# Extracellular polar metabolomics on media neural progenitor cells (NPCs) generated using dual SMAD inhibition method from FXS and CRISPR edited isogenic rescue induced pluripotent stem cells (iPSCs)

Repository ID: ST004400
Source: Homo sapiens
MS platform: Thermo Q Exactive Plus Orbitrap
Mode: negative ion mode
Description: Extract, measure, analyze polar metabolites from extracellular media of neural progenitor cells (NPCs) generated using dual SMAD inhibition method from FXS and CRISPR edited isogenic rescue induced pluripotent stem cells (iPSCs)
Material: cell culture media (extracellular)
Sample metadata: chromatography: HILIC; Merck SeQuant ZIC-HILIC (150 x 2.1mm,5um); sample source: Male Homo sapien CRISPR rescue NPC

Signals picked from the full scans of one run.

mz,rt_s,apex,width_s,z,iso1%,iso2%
415.140,139,1.0e5,7,1,24,-
134.035,141,7.0e5,9,-,-,-
207.012,141,6.8e5,6,-,-,-
116.927,141,6.4e5,17,-,-,-
185.027,141,3.7e5,6,-,-,-
171.102,141,3.4e5,14,-,-,-
292.892,141,1.0e5,7,-,-,-
514.285,141,6.1e4,10,1,28,-
231.124,142,1.7e5,5,-,-,-
215.093,142,1.4e5,16,-,-,-
272.883,142,6.8e4,16,-,-,-
93.033,144,6.3e5,151,-,-,-
101.059,144,3.3e5,11,-,-,-
121.028,144,1.8e5,12,-,-,-
113.060,144,8.1e4,6,-,-,-
158.126,144,6.4e4,10,-,-,-
281.161,144,5.9e4,7,-,-,-
133.051,145,7.2e5,10,-,-,-
115.075,145,6.1e5,9,-,-,-
118.898,145,5.3e5,10,-,-,-
116.900,145,3.1e5,10,-,-,-
138.066,145,2.4e5,9,-,-,-
116.892,145,1.6e5,14,-,-,-
157.086,145,1.5e5,10,-,-,-
90.026,145,1.2e5,20,-,-,-
329.946,145,9.8e4,3,-,-,-
261.134,145,7.3e4,7,-,-,-
248.581,145,7.1e4,4,-,-,-
154.959,145,6.7e4,7,-,-,-
111.044,145,6.6e4,10,-,-,-
229.155,145,5.9e4,6,-,-,-
451.329,145,8.3e4,7,1,23,-
160.903,146,2.2e5,6,-,-,-
234.099,146,6.6e4,4,-,-,-
338.245,146,6.2e4,6,-,-,-
335.862,146,5.9e4,3,-,-,-
120.904,148,2.5e5,9,-,-,-
118.915,148,2.2e5,8,-,-,-
506.675,148,9.8e4,11,-,-,-
231.974,148,8.4e4,4,-,-,-
